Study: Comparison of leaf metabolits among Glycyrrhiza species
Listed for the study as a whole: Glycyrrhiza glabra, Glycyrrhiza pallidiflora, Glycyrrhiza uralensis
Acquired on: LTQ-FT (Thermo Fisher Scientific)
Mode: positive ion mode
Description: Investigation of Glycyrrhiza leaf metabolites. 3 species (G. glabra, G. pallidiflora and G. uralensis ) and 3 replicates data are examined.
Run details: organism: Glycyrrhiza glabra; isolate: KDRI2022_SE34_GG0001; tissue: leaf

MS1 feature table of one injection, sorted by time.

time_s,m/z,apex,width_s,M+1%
1441,693.240,2.4e4,9,-
1443,379.064,3.3e4,28,-
1443,961.223,3.2e4,20,-
1443,956.268,2.5e4,20,40
1449,291.080,8.4e4,15,20
1449,291.084,6.2e4,15,27
1449,786.334,5.2e4,10,31
1449,380.032,4.9e4,20,-
1449,645.182,3.7e4,10,37
1449,600.139,3.4e4,8,48
1449,591.171,3.2e4,12,-
1449,455.100,2.8e4,7,-
1449,271.188,2.8e4,29,20
1451,409.111,2.8e4,7,-
1451,406.207,2.6e4,10,-
1454,373.184,5.7e4,13,16
1454,735.139,3.3e4,11,-
1454,713.143,2.8e4,13,-
1454,713.123,2.4e4,11,-
1456,374.108,4.0e4,21,-
1456,404.155,2.6e4,13,-
1458,287.108,3.4e4,19,22
1460,416.162,1.0e5,10,34
1460,613.202,5.7e4,14,31
1460,478.189,4.0e4,10,39
1460,867.215,3.5e4,19,53
1460,304.615,3.1e4,10,-
1460,328.137,2.8e4,14,-
1460,643.185,2.8e4,16,41
1460,691.249,2.6e4,14,-
1462,548.223,8.8e4,10,43
1462,282.155,7.1e4,14,-
1462,287.104,4.6e4,16,14
1462,411.151,3.9e4,16,16
1462,406.196,3.8e4,12,21
1462,610.250,3.3e4,8,57
1464,521.284,3.2e4,16,36
1464,411.159,2.8e4,14,-
1466,389.178,4.3e4,8,-
1466,367.196,2.8e4,8,-
1466,349.089,2.5e4,8,-
1468,595.145,6.1e4,24,44
1470,422.196,8.6e4,10,18
1470,379.064,2.9e4,23,-
1472,530.147,2.9e4,8,-
1474,779.186,7.7e4,12,31
1474,378.600,7.6e4,10,-
1474,779.161,6.7e4,12,39
1474,418.600,6.6e4,10,25
1474,776.193,4.6e4,10,79
1474,378.606,4.5e4,12,-
1474,378.610,4.5e4,12,-
1474,252.401,2.6e4,8,-
1474,378.615,2.6e4,12,26
1476,757.238,1.2e5,10,20
1476,420.180,9.3e4,14,-
1476,235.181,7.5e4,8,-
1476,786.334,6.4e4,20,33
1476,757.154,2.7e4,10,-
1478,533.142,3.1e4,6,-
1480,235.180,1.1e5,44,-
1480,612.193,8.1e4,10,-
1480,617.148,4.9e4,11,-
1480,329.074,2.9e4,6,-
1480,756.229,2.9e4,9,-
1482,374.141,3.1e4,14,-
1482,293.100,2.8e4,12,-
1484,374.135,5.6e4,15,13
1484,611.161,4.7e4,12,35
1484,379.090,4.2e4,15,15
1484,379.096,2.8e4,15,-
1485,685.186,6.1e4,12,27
1485,735.211,5.9e4,14,41
1485,380.032,5.6e4,29,25
1485,1124.683,5.6e4,181,-
1485,730.256,5.3e4,14,25
1485,680.231,4.5e4,14,34
1485,406.207,4.5e4,6,-
1488,235.181,7.8e4,8,-
1490,787.230,7.2e4,12,48
1491,411.163,1.1e5,19,-
1491,406.207,6.7e4,11,-
1493,324.119,5.2e4,15,17
1494,786.334,7.1e4,10,33
1495,307.090,5.8e4,35,-
1495,613.178,5.5e4,13,37
1495,915.367,2.6e4,21,41
1497,329.075,1.2e5,20,17
1497,635.160,9.5e4,17,25
1497,307.086,7.2e4,34,11
1497,422.196,5.3e4,5,26
1497,630.205,3.7e4,15,20
1497,579.150,3.4e4,18,32
1497,379.039,2.6e4,31,-
1498,308.096,3.2e4,20,-
1503,578.227,6.9e4,17,29
1503,581.151,6.1e4,8,-
1503,380.032,6.1e4,60,-
1503,308.001,5.1e4,27,-
1503,567.171,4.8e4,17,24
1505,787.189,9.1e4,8,34
1505,809.212,6.5e4,8,44
1505,787.215,5.5e4,8,-
1506,235.181,1.1e5,11,-
1506,717.236,3.2e4,15,50
1508,420.180,9.8e4,13,-
1508,205.578,3.7e4,15,-
1508,717.214,3.2e4,12,41
1508,712.259,2.4e4,14,51
1509,794.367,1.0e5,10,32
1509,408.154,4.6e4,12,43
1509,561.197,4.0e4,8,-
1509,997.456,3.2e4,15,65
1509,808.355,2.6e4,14,-
1509,712.281,2.6e4,15,41
1511,406.196,1.4e5,13,21
1511,794.340,9.4e4,8,38
1511,799.295,8.1e4,12,47
1511,799.322,7.3e4,12,51
1511,602.241,3.4e4,14,95
1511,759.345,2.7e4,10,-
1512,227.128,1.2e5,13,12
1512,777.355,1.1e5,10,56
1512,815.302,9.5e4,12,37
1512,389.181,8.6e4,8,22
1512,227.124,4.6e4,12,-
1512,227.126,3.5e4,12,-
1512,777.315,2.4e4,11,70
1513,1189.326,1.1e5,11,67
1513,596.160,9.5e4,7,-
1513,1211.307,8.1e4,13,-
1513,297.577,7.9e4,11,-
1513,298.085,4.8e4,7,-
1513,577.156,4.4e4,11,-
1513,297.586,4.1e4,13,-
1513,1005.256,2.9e4,10,38
1515,298.078,5.8e4,8,-
1515,346.149,3.1e4,8,-
1515,617.138,2.8e4,14,-
1515,297.573,2.8e4,11,-
1516,297.581,4.0e4,11,-
1516,761.236,3.4e4,7,-
1518,297.583,7.7e4,13,49
1518,923.234,6.3e4,13,42
1518,1212.311,5.0e4,11,33
1518,783.233,3.4e4,11,-
1518,351.105,3.2e4,6,-
1518,617.123,3.0e4,14,35
1518,761.212,2.7e4,10,-
1519,788.392,7.3e4,8,44
1519,596.160,7.0e4,6,-
1519,346.150,6.5e4,9,17
1519,999.333,6.5e4,7,-
1519,793.348,6.2e4,7,50
1519,771.366,2.8e4,8,-
1520,235.181,8.9e4,6,-
1520,706.304,6.9e4,9,26
1520,711.259,5.2e4,9,-
1520,733.290,4.7e4,7,26
1520,383.191,4.7e4,4,-
1520,351.105,3.6e4,11,-
1522,787.358,1.2e5,7,36
1522,400.207,6.5e4,10,21
1522,405.162,5.3e4,10,16
1522,400.214,4.8e4,12,16
1522,765.376,4.8e4,7,-
1522,378.025,4.1e4,273,20
1522,405.170,3.9e4,11,-
1522,787.317,3.2e4,7,26
1522,782.362,3.0e4,7,-
1522,379.039,2.7e4,39,-
1525,577.190,4.4e4,11,27
1525,572.234,4.4e4,9,-
1528,408.223,2.5e4,5,-
1531,308.002,3.7e4,14,-
1531,290.569,3.2e4,6,-
1533,855.255,2.5e4,12,-
1534,603.108,3.7e4,12,20
1534,290.578,2.4e4,13,32
1535,290.575,5.7e4,15,-
1535,290.569,4.8e4,13,-
1535,451.124,3.9e4,12,25
1535,1161.294,3.4e4,10,58
1535,850.299,2.7e4,12,51
1535,1183.276,2.5e4,12,71
1538,309.998,3.5e4,7,-
1538,810.902,2.9e4,47,-
1538,271.188,2.4e4,38,-
1541,579.156,4.4e4,12,-
1543,406.244,1.1e5,12,22
1543,411.199,9.8e4,12,22
1543,859.215,6.3e4,10,50
1547,379.100,5.3e4,11,-
1547,377.042,3.3e4,24,-
1547,377.145,2.9e4,6,-
1549,555.208,6.3e4,10,18
1549,577.167,2.7e4,10,-
1551,572.212,3.8e4,10,35
1551,597.158,3.2e4,11,31
1551,619.154,3.1e4,7,-
1551,619.138,3.0e4,11,23
1551,614.183,2.7e4,11,30
1551,393.155,2.6e4,11,-
1551,572.226,2.5e4,10,-
1554,409.183,3.6e4,8,38
1554,408.221,2.8e4,15,-
1556,308.001,4.7e4,17,-
1556,309.998,4.5e4,63,-
1556,705.237,2.8e4,12,-
1558,439.197,8.1e4,14,20
1558,409.184,5.0e4,10,27
1558,497.193,4.6e4,14,22
1558,379.039,2.6e4,36,19
1558,413.215,2.6e4,8,-
1558,966.456,2.5e4,10,55
1558,492.252,2.4e4,12,-
1560,413.179,1.0e5,12,17
1560,408.223,9.2e4,8,24
1560,741.225,7.8e4,10,50
1560,1123.679,7.8e4,181,-
1560,497.183,5.9e4,14,24
1560,387.202,5.6e4,12,-
1560,492.228,4.9e4,14,23
1560,391.197,4.7e4,10,-
1560,625.177,3.6e4,12,-
1560,971.412,3.3e4,10,48
1560,882.435,3.2e4,8,50
1560,370.170,2.7e4,8,-
1560,887.390,2.5e4,8,-
1560,413.167,2.4e4,12,-
1562,235.181,1.1e5,49,-
1562,308.001,4.4e4,8,-
1562,763.207,2.8e4,12,46
1564,565.156,1.2e5,16,25
1564,380.032,4.9e4,24,-
1566,375.126,7.2e4,12,23
1566,370.171,7.0e4,8,-
1566,352.160,5.8e4,14,17
1566,473.105,5.4e4,8,-
1566,353.144,5.0e4,10,-
1566,607.200,2.8e4,10,-
1568,357.116,4.0e4,12,-
1572,473.106,1.3e5,10,19
1572,451.124,1.2e5,15,19
1572,697.162,9.4e4,13,45
1572,468.150,5.0e4,13,25
1572,437.201,3.3e4,8,39
1572,411.199,2.8e4,15,-
1572,719.143,2.4e4,13,37
1574,802.329,7.2e4,10,33
1574,308.001,4.7e4,35,-
1574,459.184,3.7e4,10,-
1574,705.164,3.4e4,14,31
1574,683.183,3.2e4,18,39
1576,377.042,3.7e4,24,-
1581,359.094,4.0e4,8,-
1584,359.095,5.6e4,8,31
1584,330.174,3.6e4,12,-
1584,298.585,3.5e4,10,55
1584,309.582,3.3e4,14,-
1584,561.161,2.7e4,12,-
1586,1215.338,9.3e4,10,70
1586,619.138,9.0e4,14,32
1586,619.154,8.8e4,14,25
1586,1210.383,7.2e4,10,64
1586,616.156,6.5e4,10,69
1586,598.176,5.6e4,12,-
1586,614.209,2.9e4,12,29
1586,1175.346,2.8e4,8,69
1587,579.171,9.0e4,12,23
1587,619.177,4.8e4,10,19
1587,971.302,3.5e4,10,44
1587,309.584,3.0e4,10,-
1587,298.591,2.9e4,12,-
1589,353.144,3.5e4,5,-
1591,607.200,1.2e5,11,26
1591,585.218,4.8e4,13,22
1591,602.221,3.2e4,11,38
1591,607.176,2.4e4,9,26
1595,393.152,8.1e4,11,21
1595,388.197,3.0e4,11,-
1597,309.999,3.2e4,11,-
1598,587.138,9.2e4,11,19
1598,565.147,4.6e4,9,-
1598,802.314,4.5e4,13,21
1598,802.286,4.3e4,13,31
1598,487.193,3.6e4,7,-
1600,565.134,8.9e4,11,24
1600,734.288,3.2e4,11,-
1600,282.572,2.8e4,11,-
1602,235.181,1.0e5,38,-
1604,763.207,1.3e5,11,40
1604,741.188,8.1e4,12,38
1604,741.211,5.9e4,12,47
1604,380.032,5.8e4,24,-
1604,308.001,4.6e4,16,-
1606,559.106,3.2e4,15,-
1606,559.273,2.8e4,11,-
1606,554.317,2.4e4,11,-
1608,235.181,1.2e5,47,-
1608,843.221,8.6e4,11,33
1608,308.001,5.3e4,50,16
1611,867.215,6.3e4,22,55
1611,773.215,4.9e4,11,41
1611,579.150,2.7e4,17,-
1613,380.032,5.7e4,11,-
1613,473.106,3.8e4,11,22
1613,640.181,3.2e4,13,42
1613,413.215,2.9e4,6,-
1613,595.166,2.8e4,15,-
1615,345.116,5.7e4,16,-
1615,340.160,3.9e4,14,-
1621,432.150,4.7e4,7,-
1621,847.252,3.8e4,9,44
1621,497.163,3.8e4,15,-
1621,734.288,3.4e4,13,24
1621,739.243,2.6e4,9,-
1622,437.106,4.9e4,12,17
1622,492.208,3.4e4,10,30
1626,757.219,4.2e4,8,-
1626,434.201,3.4e4,5,-
1628,380.032,5.7e4,10,20
1628,439.157,5.2e4,6,-
1628,377.042,3.5e4,17,-
1629,282.572,1.2e5,4,-
1629,434.202,6.9e4,6,25
1629,293.568,3.0e4,6,-
1629,271.188,2.8e4,43,-
1630,235.181,1.0e5,6,-
1630,587.114,9.0e4,16,22
1630,1173.431,2.8e4,19,76
1632,587.129,8.5e4,19,-
1632,1148.277,3.9e4,10,107
1632,293.569,2.8e4,19,-
1633,380.032,4.6e4,12,-
1635,547.145,9.2e4,14,27
1635,1129.220,7.2e4,12,47
1635,866.204,6.2e4,12,95
1635,283.077,4.7e4,12,-
1636,282.568,4.9e4,14,42
1636,529.134,4.2e4,11,-
1636,427.102,2.5e4,10,-
1640,235.181,1.0e5,5,-
1640,1149.280,3.4e4,15,55
1641,1149.367,1.2e5,10,56
1641,843.221,4.0e4,13,-
1641,876.236,3.3e4,8,99
1641,271.188,2.6e4,7,-
1641,1169.429,2.5e4,7,-
1643,423.165,1.2e5,7,-
1643,1171.350,8.8e4,10,59
1643,261.112,4.6e4,7,-
1643,603.239,3.8e4,9,-
1643,585.210,3.1e4,10,-
1643,301.123,3.1e4,10,36
1643,301.116,2.7e4,8,51
1643,604.192,2.7e4,9,-
1643,423.153,2.7e4,9,-
1644,594.160,7.3e4,10,46
1644,1191.412,5.4e4,9,-
1644,1186.457,4.4e4,6,76
1646,607.176,9.8e4,12,35
1646,331.102,9.0e4,9,-
1646,607.191,6.4e4,10,33
1646,915.314,5.3e4,7,-
1646,377.042,3.0e4,10,-
1646,379.039,2.5e4,11,-
1649,615.193,7.8e4,10,-
1656,681.167,5.3e4,28,-
1656,412.218,5.0e4,11,-
1656,417.173,3.8e4,9,-
1659,355.103,2.7e4,11,-
1660,627.156,3.5e4,11,-
1660,873.231,3.1e4,9,-
1660,709.198,2.7e4,19,-
1662,337.090,1.3e5,8,19
1662,337.082,2.6e4,11,22
1663,235.181,9.5e4,17,-
1663,595.166,3.3e4,13,34
1663,377.042,3.2e4,12,-
1666,731.240,7.7e4,10,40
1666,753.223,4.1e4,10,36
1670,385.160,3.4e4,11,-
1672,252.087,6.3e4,10,12
1672,309.998,4.1e4,54,-
1674,550.243,7.5e4,10,23
1674,385.161,6.7e4,7,-
1674,380.032,5.6e4,15,-
1674,390.116,3.6e4,14,-
1674,252.082,2.4e4,17,-
1676,847.234,1.3e5,10,38
1676,847.204,1.2e5,10,38
1676,479.155,8.6e4,17,30
1676,658.206,5.5e4,17,29
1676,864.279,4.9e4,9,28
1676,869.183,4.4e4,10,29
1676,658.224,4.4e4,17,-
1676,885.199,4.1e4,9,26
1676,423.626,3.3e4,8,40
1676,423.613,3.1e4,10,56
